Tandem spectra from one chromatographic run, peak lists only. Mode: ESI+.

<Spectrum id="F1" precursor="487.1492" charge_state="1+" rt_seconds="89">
<mz_values>487.149 459.157 441.144 423.138 381.121 377.163 339.112 321.101 315.112 303.092 297.101 285.101 279.090 279.041 268.753 267.091 261.080 260.020 253.077 249.079 237.029 219.018 161.012 158.997 151.931 143.001 116.986 98.975</mz_values>
<intensity_values>0.083 0.019 1.000 0.036 0.018 0.011 0.015 0.092 0.025 0.061 0.249 0.012 0.299 0.012 0.011 0.020 0.126 0.046 0.017 0.015 0.120 0.141 0.014 0.015 0.010 0.011 0.013 0.061</intensity_values>
</Spectrum>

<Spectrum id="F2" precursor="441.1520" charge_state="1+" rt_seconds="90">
<mz_values>441.153 262.076 261.126 216.069 187.041 149.075 131.064 102.038</mz_values>
<intensity_values>1.000 0.063 0.107 0.116 0.047 0.685 0.098 0.186</intensity_values>
</Spectrum>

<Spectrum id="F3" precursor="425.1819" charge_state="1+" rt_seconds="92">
<mz_values>425.180 319.102 309.095 185.042 157.047 107.049</mz_values>
<intensity_values>1.000 0.013 0.017 0.021 0.109 0.146</intensity_values>
</Spectrum>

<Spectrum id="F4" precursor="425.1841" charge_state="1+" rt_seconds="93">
<mz_values>425.181 319.103 309.097 185.042 157.047 129.032 107.049</mz_values>
<intensity_values>1.000 0.020 0.022 0.053 0.232 0.019 0.262</intensity_values>
</Spectrum>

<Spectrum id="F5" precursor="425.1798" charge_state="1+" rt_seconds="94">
<mz_values>425.182 395.853 363.142 319.099 309.097 309.064 263.090 185.042 177.113 157.047 129.031 107.049</mz_values>
<intensity_values>1.000 0.006 0.009 0.040 0.033 0.006 0.013 0.072 0.007 0.293 0.011 0.364</intensity_values>
</Spectrum>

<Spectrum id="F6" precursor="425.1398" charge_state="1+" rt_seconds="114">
<mz_values>425.134 354.377 293.100 276.271 263.089</mz_values>
<intensity_values>1.000 0.029 0.027 0.024 0.286</intensity_values>
</Spectrum>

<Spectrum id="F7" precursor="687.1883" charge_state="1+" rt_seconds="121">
<mz_values>440.834 409.179 409.111 404.499 359.238 344.672 301.074 247.058 185.043</mz_values>
<intensity_values>0.052 0.151 1.000 0.050 0.051 0.046 0.284 0.242 0.057</intensity_values>
</Spectrum>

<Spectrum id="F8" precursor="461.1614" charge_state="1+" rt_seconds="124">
<mz_values>339.107 329.156 328.681 321.097 213.074 207.065 187.876 177.055 146.060 145.029 117.034</mz_values>
<intensity_values>0.018 0.016 0.010 0.050 0.019 0.013 0.011 1.000 0.010 0.188 0.014</intensity_values>
</Spectrum>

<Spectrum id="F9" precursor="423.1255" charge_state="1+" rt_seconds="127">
<mz_values>423.123 269.331 261.110 154.897 111.885</mz_values>
<intensity_values>1.000 0.046 0.180 0.042 0.040</intensity_values>
</Spectrum>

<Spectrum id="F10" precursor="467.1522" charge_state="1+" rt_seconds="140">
<mz_values>467.151 305.136 305.101 303.118 190.921 163.039 146.015 143.082 123.945</mz_values>
<intensity_values>1.000 0.055 0.049 0.016 0.015 0.161 0.015 0.152 0.014</intensity_values>
</Spectrum>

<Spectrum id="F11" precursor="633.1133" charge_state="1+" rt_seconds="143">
<mz_values>633.114 624.738 411.037 405.049 399.039 387.039 369.029 218.100 135.054</mz_values>
<intensity_values>0.433 0.070 0.064 0.101 0.113 1.000 0.479 0.055 0.054</intensity_values>
</Spectrum>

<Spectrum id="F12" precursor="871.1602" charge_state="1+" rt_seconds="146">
<mz_values>825.153 782.086 723.126 705.126 687.107 640.324 487.061 469.050 452.127 451.048 445.046 427.034 421.044 415.034 409.024 403.035 397.023 385.023 377.205 375.039 367.014 287.041 233.894 221.211 212.782 149.942 116.847 104.890</mz_values>
<intensity_values>0.301 0.038 0.084 0.051 0.062 0.042 0.044 0.041 0.040 0.035 0.048 0.216 0.086 0.233 0.250 1.000 0.059 0.535 0.039 0.039 0.069 0.042 0.037 0.038 0.032 0.036 0.033 0.032</intensity_values>
</Spectrum>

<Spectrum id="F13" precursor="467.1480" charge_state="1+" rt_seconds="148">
<mz_values>467.150 382.677 305.136 287.138 269.129 190.158 190.000 163.039 143.118 120.163</mz_values>
<intensity_values>1.000 0.015 0.069 0.114 0.176 0.012 0.013 0.131 0.146 0.012</intensity_values>
</Spectrum>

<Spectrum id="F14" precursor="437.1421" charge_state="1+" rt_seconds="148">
<mz_values>437.138 413.915 365.082 341.081 339.078 317.082 316.139 315.077 307.082 288.145 287.071 285.065 275.126 228.122 163.039 113.071 95.060</mz_values>
<intensity_values>0.621 0.034 0.045 0.132 0.043 0.039 0.037 0.067 0.042 0.046 0.072 0.069 0.115 0.040 1.000 0.790 0.042</intensity_values>
</Spectrum>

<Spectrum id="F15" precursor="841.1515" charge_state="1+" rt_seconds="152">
<mz_values>795.142 785.995 693.113 675.103 657.089 640.049 494.174 453.050 411.038 399.039 393.027 387.039 381.030 369.028 351.018 128.997</mz_values>
<intensity_values>0.279 0.050 0.091 0.088 0.061 0.046 0.041 0.052 0.202 0.275 0.262 1.000 0.059 0.759 0.052 0.042</intensity_values>
</Spectrum>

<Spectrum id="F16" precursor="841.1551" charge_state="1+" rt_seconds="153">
<mz_values>795.146 693.103 675.111 453.051 411.041 399.041 393.029 387.039 369.029 353.777 312.740 201.805 200.787 167.939</mz_values>
<intensity_values>0.134 0.090 0.091 0.081 0.143 0.114 0.136 1.000 0.712 0.066 0.072 0.058 0.060 0.078</intensity_values>
</Spectrum>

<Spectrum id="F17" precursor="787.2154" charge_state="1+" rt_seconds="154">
<mz_values>768.004 719.675 514.574 463.123 449.107 431.098 395.077 367.082 365.068 353.065 343.081 329.066 325.069 313.071 299.055 254.321 212.115 199.870 177.055 163.039 145.029</mz_values>
<intensity_values>0.034 0.035 0.039 0.035 0.064 0.040 0.069 0.049 0.039 0.214 0.146 0.524 0.045 0.130 0.255 0.029 0.032 0.030 1.000 0.433 0.223</intensity_values>
</Spectrum>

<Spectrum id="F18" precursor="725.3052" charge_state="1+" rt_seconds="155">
<mz_values>357.145 333.144 325.119 319.131 301.116 212.093 204.066 194.081 182.788 182.081 172.040 166.087 152.071 110.958 98.915</mz_values>
<intensity_values>0.213 0.060 0.118 0.067 0.184 0.926 0.979 1.000 0.057 0.322 0.080 0.104 0.277 0.052 0.050</intensity_values>
</Spectrum>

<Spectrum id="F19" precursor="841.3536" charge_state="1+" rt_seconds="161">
<mz_values>609.599 401.294 373.140 359.122 341.113 326.024 313.118 169.965</mz_values>
<intensity_values>0.016 0.015 1.000 0.026 0.131 0.016 0.205 0.016</intensity_values>
</Spectrum>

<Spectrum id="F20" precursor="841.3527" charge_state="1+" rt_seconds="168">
<mz_values>643.274 629.261 373.140 359.124 355.131 342.121 341.114 323.101 313.118 295.107 267.113 168.066</mz_values>
<intensity_values>0.024 0.027 1.000 0.071 0.020 0.024 0.236 0.011 0.246 0.027 0.020 0.023</intensity_values>
</Spectrum>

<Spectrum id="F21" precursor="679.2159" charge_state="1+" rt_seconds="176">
<mz_values>647.273 522.225 490.198 464.221 433.113 415.103 397.092 379.082 367.082 361.072 349.072 337.118 337.071 325.118 323.093 315.134 313.071 309.123 309.075 299.139 297.123 295.060 293.129 283.060 229.108 204.066 166.086 138.092</mz_values>
<intensity_values>0.059 0.070 0.172 0.102 0.177 0.206 0.126 0.161 0.186 0.061 0.054 0.345 0.365 0.104 0.060 0.096 1.000 0.050 0.076 0.080 0.099 0.059 0.047 0.463 0.051 0.083 0.162 0.055</intensity_values>
</Spectrum>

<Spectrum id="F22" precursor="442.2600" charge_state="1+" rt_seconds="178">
<mz_values>295.103 259.081 241.070 223.908 223.061 163.061 145.050 133.050 127.039 115.039 109.029 97.029 91.039 87.044 85.029 81.034</mz_values>
<intensity_values>0.027 0.034 0.041 0.027 0.029 0.110 0.652 0.436 0.449 0.356 0.100 0.668 0.035 0.036 1.000 0.037</intensity_values>
</Spectrum>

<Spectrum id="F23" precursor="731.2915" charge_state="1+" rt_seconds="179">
<mz_values>731.288 699.266 574.217 542.191 516.211 514.194 499.167 498.202 488.217 484.187 483.178 470.205 466.176 455.181 389.112 377.110 376.105 367.128 361.078 351.133 350.127 345.120 339.136 335.100 331.106 219.102 218.079 180.063</mz_values>
<intensity_values>0.200 0.271 0.373 1.000 0.646 0.187 0.017 0.153 0.018 0.096 0.075 0.066 0.018 0.027 0.077 0.041 0.021 0.074 0.023 0.117 0.022 0.062 0.050 0.021 0.050 0.027 0.028 0.052</intensity_values>
</Spectrum>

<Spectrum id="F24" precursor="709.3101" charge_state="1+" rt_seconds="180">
<mz_values>627.248 552.235 538.220 520.208 514.480 492.215 488.182 474.167 386.154 367.130 355.129 354.121 339.135 339.099 337.120 335.103 327.135 325.118 311.139 311.103 309.124 303.134 291.113 285.123 279.113 204.066 166.086 138.092</mz_values>
<intensity_values>0.048 0.290 0.043 1.000 0.012 0.076 0.163 0.037 0.013 0.421 0.177 0.042 0.295 0.016 0.012 0.074 0.030 0.036 0.029 0.012 0.015 0.014 0.013 0.016 0.014 0.035 0.049 0.034</intensity_values>
</Spectrum>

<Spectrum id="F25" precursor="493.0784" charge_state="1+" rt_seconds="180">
<mz_values>493.078 420.466 417.070 341.061 331.152 273.009 272.982 268.102 261.094 255.016 243.084 239.856 196.975 179.008 163.039 160.998 142.175 141.032 84.052</mz_values>
<intensity_values>1.000 0.025 0.327 0.042 0.023 0.022 0.236 0.020 0.144 0.481 0.134 0.020 0.158 0.159 0.047 0.045 0.023 0.019 0.018</intensity_values>
</Spectrum>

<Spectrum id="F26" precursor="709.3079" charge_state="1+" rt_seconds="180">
<mz_values>627.247 552.235 520.208 488.182 474.164 367.172 367.129 355.130 354.121 339.133 335.103 325.118 204.065 184.082 166.087 93.115 89.919</mz_values>
<intensity_values>0.074 0.439 1.000 0.146 0.047 0.042 0.413 0.156 0.037 0.237 0.071 0.115 0.041 0.029 0.051 0.029 0.029</intensity_values>
</Spectrum>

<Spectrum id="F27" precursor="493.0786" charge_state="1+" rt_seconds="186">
<mz_values>493.078 417.068 272.981 255.017 243.083 196.975 98.119</mz_values>
<intensity_values>1.000 0.205 0.217 0.366 0.055 0.072 0.041</intensity_values>
</Spectrum>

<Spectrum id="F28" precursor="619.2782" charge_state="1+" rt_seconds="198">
<mz_values>601.029 496.209 494.193 470.230 468.216 371.125 363.156 353.114 345.145 335.102 329.114 327.135 317.150 315.134 311.101 307.106 301.117 293.093 289.155 285.124 283.108 273.880 210.076 192.065 166.087 159.007 152.071 150.055</mz_values>
<intensity_values>0.014 0.088 0.019 0.084 0.078 1.000 0.014 0.056 0.216 0.015 0.020 0.052 0.184 0.187 0.047 0.013 0.024 0.061 0.018 0.059 0.013 0.013 0.164 0.041 0.068 0.013 0.057 0.019</intensity_values>
</Spectrum>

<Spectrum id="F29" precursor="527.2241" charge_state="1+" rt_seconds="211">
<mz_values>527.223 427.188 427.135 420.315 365.169 347.090 321.145 265.081 247.079 221.055 203.045 164.993 146.982 141.088 133.053 127.039 85.060 85.029</mz_values>
<intensity_values>1.000 0.009 0.096 0.007 0.020 0.008 0.036 0.310 0.084 0.032 0.026 0.087 0.253 0.008 0.006 0.006 0.006 0.005</intensity_values>
</Spectrum>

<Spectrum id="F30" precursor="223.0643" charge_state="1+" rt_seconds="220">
<mz_values>223.064 209.013 204.992 167.055 164.081 91.057 77.102</mz_values>
<intensity_values>1.000 0.060 0.051 0.067 0.058 0.049 0.059</intensity_values>
</Spectrum>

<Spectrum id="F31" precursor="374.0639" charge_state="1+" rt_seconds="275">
<mz_values>329.005 252.997 251.000 176.989 174.992 116.995 98.984</mz_values>
<intensity_values>0.071 0.125 0.065 0.125 0.259 0.011 1.000</intensity_values>
</Spectrum>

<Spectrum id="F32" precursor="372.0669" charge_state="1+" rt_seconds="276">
<mz_values>327.009 251.000 174.993 98.984</mz_values>
<intensity_values>0.075 0.193 0.366 1.000</intensity_values>
</Spectrum>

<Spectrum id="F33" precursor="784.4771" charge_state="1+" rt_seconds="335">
<mz_values>643.457 611.432 320.222 304.263 295.191 277.180 249.185 231.174 203.180 184.074 175.112 147.117 137.060 135.117 135.081 125.000 121.101 111.044 107.086 104.107 95.086 86.097 81.070</mz_values>
<intensity_values>0.076 0.100 0.021 0.036 0.044 0.142 0.034 0.027 0.016 1.000 0.011 0.011 0.115 0.011 0.011 0.064 0.015 0.019 0.014 0.013 0.014 0.105 0.021</intensity_values>
</Spectrum>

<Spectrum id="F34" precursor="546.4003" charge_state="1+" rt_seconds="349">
<mz_values>530.866 343.834 245.102 227.093 209.082 206.107 192.853 185.081 167.070 163.076 139.075 121.065 98.046 95.086</mz_values>
<intensity_values>0.038 0.034 0.055 0.112 0.046 0.028 0.029 1.000 0.273 0.032 0.257 0.037 0.030 0.032</intensity_values>
</Spectrum>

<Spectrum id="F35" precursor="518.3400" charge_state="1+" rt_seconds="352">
<mz_values>518.338 487.299 431.236 397.220 375.173 319.110 288.284 275.068 263.048 164.793 154.804 133.857 91.909</mz_values>
<intensity_values>0.088 0.406 0.597 0.029 1.000 0.390 0.023 0.021 0.178 0.023 0.025 0.022 0.020</intensity_values>
</Spectrum>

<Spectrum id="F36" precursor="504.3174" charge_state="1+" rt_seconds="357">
<mz_values>487.297 473.318 431.235 417.256 375.173 361.194 319.110 305.131 263.047 249.068</mz_values>
<intensity_values>0.274 0.107 0.465 0.149 1.000 0.293 0.399 0.103 0.218 0.035</intensity_values>
</Spectrum>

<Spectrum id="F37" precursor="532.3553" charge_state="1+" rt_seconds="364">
<mz_values>532.356 487.299 449.379 431.235 375.173 324.356 319.109 293.985 280.322 274.081 263.047 150.847</mz_values>
<intensity_values>0.359 0.355 0.019 0.483 1.000 0.020 0.359 0.021 0.018 0.018 0.211 0.018</intensity_values>
</Spectrum>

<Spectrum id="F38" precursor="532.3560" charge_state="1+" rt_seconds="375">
<mz_values>532.355 487.297 431.235 412.680 375.173 319.109 281.693 263.047 216.104 176.909 148.051 136.895 124.037</mz_values>
<intensity_values>0.268 0.334 0.475 0.032 1.000 0.533 0.029 0.254 0.025 0.031 0.025 0.027 0.027</intensity_values>
</Spectrum>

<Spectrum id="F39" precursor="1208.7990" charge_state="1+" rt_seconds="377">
<mz_values>1196.980 1023.062 829.569 278.819 259.169 257.154 219.175 215.142 201.091 163.112 159.080</mz_values>
<intensity_values>0.043 0.042 0.042 0.037 0.182 1.000 0.166 0.043 0.577 0.043 0.062</intensity_values>
</Spectrum>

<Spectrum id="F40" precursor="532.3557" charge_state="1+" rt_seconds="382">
<mz_values>532.354 487.298 431.236 375.173 372.652 323.918 319.109 263.047 125.955</mz_values>
<intensity_values>0.269 0.292 0.575 1.000 0.050 0.047 0.374 0.238 0.051</intensity_values>
</Spectrum>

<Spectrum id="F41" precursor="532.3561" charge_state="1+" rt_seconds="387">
<mz_values>532.356 487.296 466.053 431.235 388.313 375.172 319.109 263.049 202.259 91.093</mz_values>
<intensity_values>0.221 0.112 0.064 0.322 0.071 1.000 0.459 0.190 0.063 0.053</intensity_values>
</Spectrum>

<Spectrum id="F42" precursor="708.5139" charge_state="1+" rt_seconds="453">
<mz_values>663.453 661.284 623.884 607.391 551.329 495.267 439.204 383.141 327.078 217.107</mz_values>
<intensity_values>0.303 0.022 0.021 0.412 0.506 1.000 0.689 0.342 0.134 0.023</intensity_values>
</Spectrum>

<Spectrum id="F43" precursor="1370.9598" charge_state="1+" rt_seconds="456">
<mz_values>663.453 607.391 580.426 551.329 537.684 495.267 495.199 439.205 403.467 383.140 382.676 327.079 326.880 285.289</mz_values>
<intensity_values>0.612 0.411 0.032 0.525 0.031 1.000 0.044 0.514 0.025 0.241 0.026 0.042 0.025 0.025</intensity_values>
</Spectrum>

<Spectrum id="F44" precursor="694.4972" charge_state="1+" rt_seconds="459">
<mz_values>663.455 607.392 551.329 541.968 495.267 439.203 383.142 327.077 251.873 191.025 90.896</mz_values>
<intensity_values>0.375 0.484 0.522 0.028 1.000 0.442 0.343 0.109 0.028 0.025 0.026</intensity_values>
</Spectrum>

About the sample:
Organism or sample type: Cucumis melo
Acquired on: Q Exactive
Run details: material: leaf 1; treatment: Pseudomonas 1606 and 3610 together
Project: bacterized plants
